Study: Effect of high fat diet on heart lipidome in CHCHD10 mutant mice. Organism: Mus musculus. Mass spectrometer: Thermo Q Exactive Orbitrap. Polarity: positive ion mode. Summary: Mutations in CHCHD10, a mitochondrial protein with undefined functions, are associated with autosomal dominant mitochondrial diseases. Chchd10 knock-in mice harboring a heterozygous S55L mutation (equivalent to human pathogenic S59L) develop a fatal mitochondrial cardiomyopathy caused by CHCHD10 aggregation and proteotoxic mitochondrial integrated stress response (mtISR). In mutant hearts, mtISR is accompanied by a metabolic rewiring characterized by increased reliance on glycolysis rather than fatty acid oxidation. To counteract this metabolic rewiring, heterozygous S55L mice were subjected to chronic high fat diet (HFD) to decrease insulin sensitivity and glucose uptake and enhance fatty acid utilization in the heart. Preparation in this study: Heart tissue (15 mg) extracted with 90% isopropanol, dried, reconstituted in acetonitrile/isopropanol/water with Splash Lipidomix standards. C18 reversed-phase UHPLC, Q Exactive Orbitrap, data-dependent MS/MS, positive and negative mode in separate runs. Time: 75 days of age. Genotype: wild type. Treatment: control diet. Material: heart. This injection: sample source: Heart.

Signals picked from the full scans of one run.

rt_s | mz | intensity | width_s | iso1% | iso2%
891 | 837.541 | 7.7e5 | 21 | - | -
891 | 686.180 | 5.9e5 | 12 | - | -
891 | 1015.485 | 5.3e5 | 9 | - | -
891 | 825.538 | 4.5e5 | 12 | - | -
891 | 926.528 | 4.0e5 | 9 | - | -
891 | 714.506 | 3.5e5 | 16 | - | -
891 | 744.490 | 3.3e5 | 8 | - | -
892 | 688.180 | 3.2e5 | 16 | - | -
893 | 806.466 | 1.8e6 | 15 | - | -
893 | 829.053 | 1.7e6 | 10 | 17 | -
893 | 905.505 | 6.8e5 | 6 | - | -
893 | 915.533 | 6.3e5 | 15 | - | -
893 | 809.681 | 4.7e5 | 13 | - | -
893 | 1015.635 | 4.7e5 | 13 | - | -
894 | 861.545 | 4.0e6 | 13 | 47 | 17
894 | 961.674 | 6.5e5 | 14 | 92 | -
894 | 806.422 | 5.9e5 | 16 | - | -
894 | 866.623 | 3.8e5 | 15 | - | -
894 | 958.503 | 3.4e5 | 15 | - | -
895 | 883.529 | 3.6e6 | 12 | 52 | -
895 | 847.531 | 8.5e5 | 14 | - | -
895 | 817.016 | 4.0e5 | 8 | - | -
897 | 549.487 | 7.9e5 | 19 | - | -
898 | 854.564 | 4.4e6 | 15 | 49 | -
898 | 840.548 | 1.6e6 | 19 | 53 | 27
898 | 870.537 | 1.2e6 | 15 | - | -
899 | 794.508 | 9.0e5 | 42 | - | -
899 | 712.489 | 3.1e5 | 12 | - | -
900 | 846.599 | 1.7e6 | 12 | - | -
900 | 807.507 | 9.7e5 | 5 | - | -
901 | 803.538 | 1.4e6 | 27 | - | -
901 | 626.214 | 1.1e6 | 17 | 55 | -
901 | 771.517 | 8.2e5 | 13 | 58 | -
901 | 871.543 | 5.2e5 | 15 | - | -
902 | 647.502 | 2.6e6 | 10 | 40 | 10
902 | 599.502 | 1.8e6 | 13 | 38 | -
904 | 464.446 | 2.0e6 | 10 | 46 | -
904 | 889.642 | 6.9e5 | 12 | 82 | -
904 | 844.439 | 3.8e5 | 14 | - | -
905 | 721.584 | 1.8e6 | 10 | 38 | 16
905 | 692.521 | 1.1e6 | 10 | 40 | -
905 | 482.456 | 8.6e5 | 10 | - | -
905 | 818.508 | 7.5e5 | 17 | 59 | -
905 | 766.535 | 7.0e5 | 12 | 48 | -
905 | 483.461 | 4.7e5 | 10 | - | -
905 | 872.475 | 3.8e5 | 14 | - | -
906 | 792.516 | 2.7e6 | 13 | 48 | -
906 | 504.438 | 6.9e5 | 12 | - | -
906 | 848.457 | 4.4e5 | 17 | 65 | -
906 | 505.442 | 3.8e5 | 5 | - | -
906 | 894.454 | 3.3e5 | 12 | - | -
907 | 711.540 | 3.5e6 | 12 | 43 | 10
907 | 832.486 | 2.6e6 | 17 | 48 | 15
907 | 802.535 | 2.6e6 | 22 | - | -
907 | 366.372 | 1.4e6 | 12 | 27 | -
907 | 826.595 | 7.4e5 | 22 | 51 | -
907 | 727.514 | 6.8e5 | 8 | 43 | -
907 | 814.496 | 5.3e5 | 14 | 55 | -
907 | 746.512 | 3.1e5 | 17 | - | -
908 | 790.572 | 6.0e6 | 18 | 51 | -
908 | 850.592 | 1.2e6 | 21 | 54 | -
908 | 826.534 | 4.2e5 | 11 | 46 | -
908 | 917.461 | 4.1e5 | 9 | 53 | -
908 | 900.471 | 3.1e5 | 12 | - | -
909 | 812.553 | 4.5e5 | 14 | 59 | -
911 | 638.498 | 8.8e5 | 19 | 48 | 15
911 | 822.598 | 6.3e5 | 16 | 67 | -
912 | 774.563 | 4.0e5 | 16 | 54 | -
912 | 447.346 | 3.7e5 | 13 | - | -
914 | 760.486 | 1.4e6 | 12 | 46 | -
914 | 739.545 | 5.8e5 | 12 | - | -
914 | 891.532 | 3.5e5 | 15 | - | -
914 | 888.712 | 3.3e5 | 9 | 48 | -
914 | 894.541 | 3.3e5 | 16 | - | -
914 | 824.576 | 3.2e5 | 12 | - | -
915 | 810.602 | 1.4e6 | 15 | 45 | -
915 | 640.586 | 8.2e5 | 12 | - | -
915 | 340.357 | 5.3e5 | 12 | - | -
918 | 836.555 | 1.3e6 | 14 | 51 | -
918 | 738.542 | 1.2e6 | 12 | - | -
918 | 805.051 | 5.8e5 | 9 | - | -
919 | 889.527 | 2.2e6 | 13 | 46 | -
919 | 872.536 | 1.1e6 | 13 | - | -
919 | 862.554 | 7.5e5 | 15 | - | -
919 | 786.528 | 6.4e5 | 15 | 54 | -
919 | 866.522 | 5.2e5 | 10 | 57 | -
919 | 905.503 | 4.8e5 | 16 | - | -
919 | 875.634 | 4.6e5 | 10 | - | -
919 | 862.508 | 3.6e5 | 12 | - | -
919 | 641.589 | 3.2e5 | 13 | - | -
919 | 803.603 | 3.2e5 | 12 | - | -
920 | 844.582 | 1.4e6 | 26 | 61 | -
920 | 868.528 | 1.3e6 | 15 | 50 | -
920 | 874.539 | 1.3e6 | 12 | 50 | -
920 | 840.621 | 8.1e5 | 14 | 65 | 23
920 | 328.303 | 5.4e5 | 9 | - | -
920 | 937.677 | 4.3e5 | 12 | 61 | -
921 | 782.509 | 1.6e6 | 13 | 47 | -
921 | 569.541 | 1.1e6 | 12 | - | -
921 | 883.532 | 7.6e5 | 13 | - | -
921 | 719.541 | 5.3e5 | 33 | 35 | -
921 | 851.553 | 4.5e5 | 15 | - | -
922 | 762.506 | 3.9e6 | 13 | 49 | 12
922 | 788.613 | 4.1e5 | 13 | 27 | -
922 | 991.636 | 3.4e5 | 12 | 60 | -
923 | 760.559 | 6.5e5 | 13 | 45 | -
923 | 784.492 | 6.4e5 | 16 | - | -
923 | 776.560 | 3.9e5 | 7 | - | -
926 | 724.631 | 5.0e5 | 13 | 42 | -
927 | 838.535 | 1.3e6 | 10 | 46 | -
927 | 715.575 | 6.7e5 | 18 | - | -
927 | 746.568 | 4.3e5 | 14 | 48 | -
928 | 785.469 | 1.9e6 | 12 | 46 | 20
928 | 791.480 | 1.7e6 | 12 | 46 | 13
928 | 718.537 | 1.2e6 | 30 | - | -
928 | 792.575 | 1.0e6 | 12 | - | -
929 | 632.528 | 1.1e6 | 22 | - | -
930 | 1046.659 | 5.3e5 | 13 | 63 | -
932 | 720.496 | 2.2e6 | 12 | 49 | 12
932 | 553.389 | 2.1e6 | 22 | 36 | 6
932 | 904.586 | 2.0e6 | 14 | 55 | 19
932 | 1167.703 | 1.5e6 | 14 | 80 | 34
932 | 618.512 | 8.0e5 | 21 | 41 | -
932 | 1189.686 | 4.0e5 | 14 | 77 | 39
932 | 716.577 | 3.7e5 | 13 | - | -
933 | 627.534 | 1.4e6 | 12 | 52 | 12
933 | 741.554 | 1.1e6 | 21 | 42 | 11
933 | 1197.746 | 9.6e5 | 13 | 36 | -
933 | 909.545 | 8.6e5 | 13 | 58 | 24
933 | 569.363 | 7.7e5 | 19 | 30 | -
933 | 887.561 | 7.0e5 | 18 | 64 | -
933 | 742.477 | 5.0e5 | 13 | 45 | -
933 | 633.531 | 4.7e5 | 18 | 24 | -
933 | 793.580 | 4.2e5 | 8 | - | -
933 | 585.359 | 3.4e5 | 16 | - | -
933 | 971.577 | 3.3e5 | 12 | 59 | -
933 | 589.461 | 3.2e5 | 21 | 41 | -
934 | 601.518 | 3.3e6 | 21 | 47 | 11
934 | 795.516 | 1.9e6 | 20 | - | -
934 | 576.467 | 1.4e6 | 22 | 42 | -
934 | 575.445 | 5.1e5 | 21 | 26 | -
934 | 565.432 | 4.6e5 | 19 | - | -
935 | 890.574 | 2.1e6 | 12 | 48 | -
935 | 613.519 | 1.8e6 | 12 | 47 | 10
935 | 750.505 | 1.5e6 | 12 | 41 | -
935 | 895.530 | 1.3e6 | 12 | 51 | 18
935 | 873.546 | 9.8e5 | 14 | - | -
935 | 773.532 | 8.5e5 | 19 | 56 | -
935 | 592.461 | 4.1e5 | 16 | - | -
935 | 772.487 | 3.2e5 | 8 | - | -
936 | 817.496 | 3.5e5 | 14 | 48 | -
937 | 822.599 | 2.8e6 | 13 | 50 | 16
937 | 564.429 | 1.2e6 | 18 | - | -
937 | 796.519 | 8.8e5 | 16 | - | -
937 | 810.533 | 6.4e5 | 16 | 43 | -
937 | 728.604 | 6.1e5 | 13 | - | -
937 | 838.571 | 5.2e5 | 12 | 64 | -
939 | 836.516 | 1.7e6 | 11 | 54 | -
939 | 852.494 | 5.6e5 | 9 | 52 | -
939 | 569.384 | 4.6e5 | 16 | - | -
940 | 1181.751 | 4.6e6 | 13 | 64 | 27
940 | 778.613 | 3.3e5 | 12 | - | -
940 | 710.592 | 3.1e5 | 12 | - | -
941 | 714.506 | 1.3e6 | 13 | 41 | -
941 | 623.503 | 3.8e5 | 11 | - | -
942 | 786.503 | 5.8e6 | 12 | 48 | -
942 | 802.477 | 1.6e6 | 9 | 48 | 16
943 | 777.535 | 5.7e6 | 13 | - | -
943 | 778.537 | 5.7e6 | 13 | 40 | -
943 | 880.581 | 1.9e6 | 9 | 47 | -
943 | 740.558 | 1.9e6 | 13 | - | -
943 | 799.517 | 1.2e6 | 12 | 59 | 28
943 | 794.512 | 1.1e6 | 12 | - | -
943 | 793.507 | 8.7e5 | 13 | - | -
943 | 809.490 | 4.7e5 | 9 | - | -
943 | 896.559 | 3.9e5 | 5 | 65 | -
943 | 732.543 | 3.2e5 | 15 | - | -
944 | 746.512 | 2.5e6 | 13 | - | -
944 | 797.527 | 6.5e5 | 11 | 76 | -
944 | 826.596 | 5.6e5 | 10 | - | -
944 | 768.493 | 4.8e5 | 8 | - | -
944 | 636.592 | 3.6e5 | 18 | 48 | -
946 | 820.583 | 1.4e6 | 13 | 64 | -
946 | 759.563 | 1.2e6 | 12 | - | -
946 | 890.635 | 4.4e5 | 7 | - | -
947 | 892.569 | 1.8e6 | 8 | - | -
947 | 754.550 | 1.8e6 | 14 | - | -
947 | 339.289 | 1.4e6 | 9 | - | -
947 | 372.319 | 1.0e6 | 508 | - | -
947 | 798.504 | 9.7e5 | 9 | - | -
947 | 775.545 | 6.3e5 | 7 | - | -
947 | 750.562 | 3.5e5 | 7 | 37 | -
948 | 776.522 | 5.1e6 | 15 | - | -
948 | 870.538 | 4.9e6 | 8 | 59 | 23
948 | 832.500 | 2.1e6 | 7 | - | -
948 | 939.542 | 1.4e6 | 7 | 69 | -
948 | 812.515 | 7.4e5 | 6 | - | -
948 | 836.542 | 7.3e5 | 6 | - | -
948 | 908.616 | 6.2e5 | 7 | - | -
948 | 922.550 | 5.6e5 | 5 | - | -
948 | 916.537 | 3.7e5 | 6 | - | -
949 | 913.524 | 2.2e6 | 3 | 42 | -
949 | 766.571 | 1.7e6 | 7 | 72 | -
949 | 842.557 | 8.1e5 | 3 | - | -
949 | 624.592 | 7.4e5 | 8 | - | -
949 | 850.599 | 5.3e5 | 5 | - | -
950 | 738.502 | 9.1e5 | 8 | - | -
955 | 818.054 | 2.2e6 | 7 | - | -
956 | 462.146 | 8.5e5 | 9 | - | -
962 | 742.563 | 5.0e6 | 10 | 75 | -
965 | 569.542 | 1.9e6 | 9 | - | -
966 | 601.519 | 1.7e6 | 5 | - | -
966 | 744.551 | 1.6e6 | 16 | - | -
967 | 757.553 | 3.1e6 | 15 | - | -
970 | 765.523 | 3.1e6 | 15 | 34 | -
970 | 764.557 | 2.9e6 | 15 | 42 | -
971 | 933.542 | 2.8e6 | 10 | 55 | -
971 | 882.596 | 1.3e6 | 12 | - | -
971 | 816.589 | 8.3e5 | 13 | - | -
972 | 627.535 | 1.3e6 | 13 | - | -
972 | 628.537 | 9.9e5 | 12 | - | -
973 | 922.578 | 1.7e6 | 7 | 67 | -
973 | 829.055 | 1.5e6 | 7 | - | -
973 | 904.587 | 1.2e6 | 10 | 45 | -
973 | 714.508 | 8.9e5 | 9 | - | -
973 | 742.568 | 8.6e5 | 15 | - | -
973 | 762.501 | 8.3e5 | 7 | - | -
974 | 870.536 | 4.2e6 | 13 | 42 | 24
974 | 846.531 | 1.8e6 | 14 | - | -
974 | 531.408 | 1.4e6 | 24 | - | -
974 | 745.554 | 6.6e5 | 13 | - | -
976 | 778.574 | 5.8e6 | 12 | 50 | -
976 | 794.508 | 3.6e6 | 8 | 47 | -
976 | 841.558 | 1.7e6 | 8 | 47 | -
976 | 831.561 | 1.6e6 | 16 | - | -
976 | 624.593 | 1.0e6 | 10 | - | -
976 | 961.671 | 5.9e5 | 7 | - | -
977 | 792.590 | 3.5e6 | 13 | 64 | -
977 | 814.537 | 3.0e6 | 21 | 49 | -
977 | 884.611 | 1.9e6 | 16 | - | -
977 | 913.524 | 1.1e6 | 7 | - | -
977 | 864.620 | 1.0e6 | 16 | - | -
978 | 818.564 | 6.2e5 | 14 | - | -
979 | 728.517 | 4.4e6 | 8 | 45 | -
979 | 744.493 | 1.2e6 | 7 | - | -
979 | 824.615 | 8.6e5 | 7 | - | -
979 | 862.620 | 7.0e5 | 10 | - | -
980 | 742.532 | 2.4e6 | 8 | 41 | -
980 | 777.554 | 1.3e6 | 6 | - | -
980 | 782.537 | 3.3e5 | 6 | - | -
981 | 522.597 | 2.5e6 | 13 | 26 | -
981 | 804.589 | 2.1e6 | 12 | - | -
982 | 774.578 | 1.1e6 | 9 | - | -
982 | 730.532 | 3.1e5 | 8 | - | -
984 | 780.550 | 1.3e6 | 18 | - | -
984 | 880.581 | 1.0e6 | 8 | - | -
984 | 704.659 | 9.6e5 | 5 | - | -
984 | 752.520 | 8.4e5 | 9 | - | -
985 | 704.629 | 1.5e6 | 7 | - | -
985 | 722.511 | 6.2e5 | 7 | - | -
986 | 874.493 | 2.0e6 | 8 | 68 | -
986 | 805.592 | 1.4e6 | 14 | - | -
987 | 577.518 | 1.9e6 | 11 | - | -
987 | 862.555 | 1.2e6 | 8 | - | -
987 | 937.661 | 1.1e6 | 6 | - | -
987 | 753.560 | 1.0e6 | 3 | - | -
988 | 766.573 | 4.5e6 | 10 | 54 | -
988 | 388.341 | 8.6e5 | 5 | - | -
989 | 793.557 | 2.5e6 | 8 | - | -
991 | 746.512 | 5.1e6 | 11 | - | -
991 | 651.507 | 1.3e6 | 9 | - | -
992 | 820.522 | 4.6e6 | 9 | 46 | -
995 | 850.559 | 4.1e6 | 9 | - | -
997 | 851.559 | 3.8e6 | 7 | - | -
997 | 782.707 | 3.3e6 | 8 | - | -
997 | 932.616 | 2.0e6 | 11 | - | -
999 | 341.305 | 3.2e6 | 14 | - | -
1000 | 988.684 | 2.1e6 | 8 | - | -
1000 | 603.292 | 1.8e6 | 6 | - | -
1001 | 645.545 | 2.6e6 | 13 | - | -
1001 | 798.540 | 9.9e5 | 9 | - | -
1002 | 830.566 | 4.2e6 | 16 | - | -
1002 | 840.574 | 3.1e6 | 9 | 54 | -
1002 | 583.324 | 2.2e6 | 7 | - | -
1003 | 734.510 | 3.1e6 | 11 | 46 | -
1003 | 768.590 | 1.8e6 | 6 | - | -
1004 | 913.579 | 3.0e6 | 9 | 73 | -
1004 | 764.615 | 2.7e6 | 8 | - | -
1007 | 653.549 | 5.4e6 | 10 | 52 | -
1007 | 865.641 | 3.4e6 | 8 | 74 | -
1007 | 831.569 | 3.1e6 | 17 | - | -
1007 | 802.475 | 1.7e6 | 7 | - | -
1007 | 531.407 | 1.5e6 | 15 | - | -
1008 | 884.616 | 2.6e6 | 16 | 63 | -
1008 | 876.573 | 2.1e6 | 7 | 70 | -
1009 | 861.619 | 1.1e6 | 6 | - | -
1010 | 748.526 | 6.1e6 | 10 | - | -
1010 | 790.461 | 6.1e6 | 10 | - | -
1010 | 891.656 | 3.3e6 | 9 | 61 | -
1010 | 742.575 | 2.4e6 | 10 | - | -
1012 | 762.528 | 1.9e6 | 10 | - | -
1012 | 828.491 | 1.7e6 | 6 | - | -
1012 | 780.588 | 1.6e6 | 8 | - | -
1012 | 761.529 | 1.2e6 | 10 | - | -
1013 | 774.543 | 1.7e6 | 7 | - | -
1016 | 722.511 | 2.6e6 | 5 | - | -
1016 | 740.546 | 1.6e6 | 9 | - | -
1019 | 551.503 | 5.3e6 | 10 | 35 | -
1019 | 763.584 | 2.0e6 | 10 | - | -
1019 | 723.515 | 1.7e6 | 7 | - | -
1020 | 758.437 | 2.3e6 | 14 | - | -
1020 | 850.653 | 1.9e6 | 9 | - | -
1020 | 339.289 | 1.5e6 | 5 | - | -
1023 | 850.559 | 1.3e6 | 9 | - | -
1024 | 883.600 | 1.8e6 | 15 | - | -
1025 | 815.550 | 2.8e6 | 10 | - | -
1025 | 842.568 | 2.2e6 | 8 | - | -
1026 | 771.514 | 5.8e6 | 14 | 46 | 24
1026 | 822.542 | 2.7e6 | 14 | 46 | -
1026 | 700.232 | 2.5e6 | 11 | 48 | 47
1026 | 834.526 | 2.4e6 | 8 | - | -
1026 | 770.566 | 1.9e6 | 10 | - | -
1027 | 826.558 | 5.8e6 | 10 | 48 | -
1027 | 742.574 | 1.1e6 | 11 | - | -
1027 | 885.621 | 9.6e5 | 7 | - | -
1027 | 623.502 | 9.3e5 | 5 | - | -
1028 | 886.548 | 7.3e5 | 5 | - | -
1028 | 828.489 | 5.7e5 | 8 | - | -
1029 | 531.407 | 2.1e6 | 20 | 20 | -
1029 | 909.544 | 1.5e6 | 10 | - | -
1029 | 388.341 | 6.8e5 | 6 | - | -
1031 | 707.543 | 7.2e5 | 9 | - | -
1031 | 828.556 | 6.6e5 | 8 | - | -
1032 | 797.529 | 9.0e5 | 12 | - | -
1032 | 1089.751 | 8.6e5 | 5 | - | -
1033 | 804.550 | 3.2e6 | 13 | 45 | -
1033 | 727.573 | 1.5e6 | 7 | - | -
1033 | 799.547 | 1.3e6 | 8 | - | -
1034 | 857.586 | 1.5e6 | 7 | - | -
1034 | 910.631 | 1.0e6 | 7 | - | -
1035 | 762.504 | 5.4e6 | 9 | 49 | -
1035 | 774.543 | 7.6e5 | 5 | - | -
1036 | 599.503 | 3.5e6 | 10 | 37 | -
1036 | 724.527 | 2.1e6 | 10 | - | -
1036 | 668.619 | 1.9e6 | 9 | - | -
1036 | 710.511 | 1.2e6 | 5 | - | -
1036 | 840.588 | 1.0e6 | 7 | - | -
1038 | 820.547 | 4.8e6 | 8 | 44 | -
1038 | 846.541 | 3.2e6 | 13 | 54 | -
1038 | 690.507 | 1.9e6 | 13 | 49 | -
1038 | 778.572 | 7.4e5 | 13 | - | -
1041 | 690.542 | 3.5e6 | 11 | 29 | -
1041 | 804.495 | 1.0e6 | 13 | - | -
1041 | 499.521 | 4.3e5 | 7 | - | -
1042 | 789.520 | 2.8e6 | 9 | - | -
1042 | 867.655 | 1.6e6 | 7 | - | -
1042 | 700.572 | 1.3e6 | 8 | - | -
1042 | 750.623 | 5.4e5 | 7 | - | -
1043 | 930.604 | 5.1e6 | 10 | - | -
1043 | 784.523 | 2.1e6 | 10 | - | -
1043 | 385.346 | 5.4e5 | 8 | - | -
1044 | 653.550 | 4.0e6 | 10 | 40 | -
1044 | 784.509 | 3.6e6 | 12 | - | -
1044 | 913.579 | 2.1e6 | 11 | - | -
1046 | 788.516 | 5.5e6 | 10 | - | -
1046 | 850.556 | 4.0e6 | 14 | 55 | 18
1046 | 856.583 | 3.1e6 | 12 | 54 | -
1046 | 784.680 | 1.6e6 | 10 | - | -
1046 | 749.578 | 1.4e6 | 10 | - | -
1048 | 931.606 | 2.1e6 | 11 | 41 | -
1049 | 716.556 | 4.1e6 | 16 | - | -
1049 | 775.592 | 3.7e6 | 13 | 32 | -
1049 | 911.562 | 3.1e6 | 9 | 58 | -
1049 | 804.527 | 1.3e6 | 7 | - | -
1049 | 822.540 | 1.0e6 | 9 | - | -
1049 | 758.639 | 1.0e6 | 12 | - | -
1050 | 391.284 | 1.1e6 | 6 | - | -
1051 | 813.607 | 5.3e6 | 13 | 20 | -
1051 | 797.528 | 2.5e6 | 7 | 46 | -
1051 | 757.636 | 1.2e6 | 9 | - | -
1051 | 651.533 | 1.1e6 | 13 | - | -
1051 | 372.319 | 1.1e6 | 6 | - | -
1051 | 802.573 | 6.5e5 | 6 | - | -
1051 | 579.525 | 3.5e5 | 6 | - | -
1053 | 814.571 | 4.5e6 | 8 | 71 | -
1053 | 818.567 | 2.4e6 | 10 | 46 | -
1053 | 844.618 | 1.1e6 | 7 | - | -
1053 | 664.623 | 8.2e5 | 8 | - | -
1054 | 792.665 | 2.8e6 | 12 | 49 | -
1054 | 738.505 | 2.1e6 | 7 | - | -
1054 | 918.685 | 1.6e6 | 8 | 67 | -
1054 | 1191.772 | 1.5e6 | 7 | 43 | -
1054 | 576.570 | 1.4e6 | 7 | 47 | -
1054 | 463.331 | 1.2e6 | 9 | - | -
1054 | 901.579 | 1.1e6 | 7 | 81 | -
1054 | 780.589 | 8.8e5 | 10 | - | -
1055 | 774.590 | 5.0e6 | 12 | - | -
1055 | 575.503 | 2.2e6 | 9 | - | -
1055 | 738.621 | 8.8e5 | 5 | - | -
1055 | 429.372 | 5.8e5 | 18 | - | -
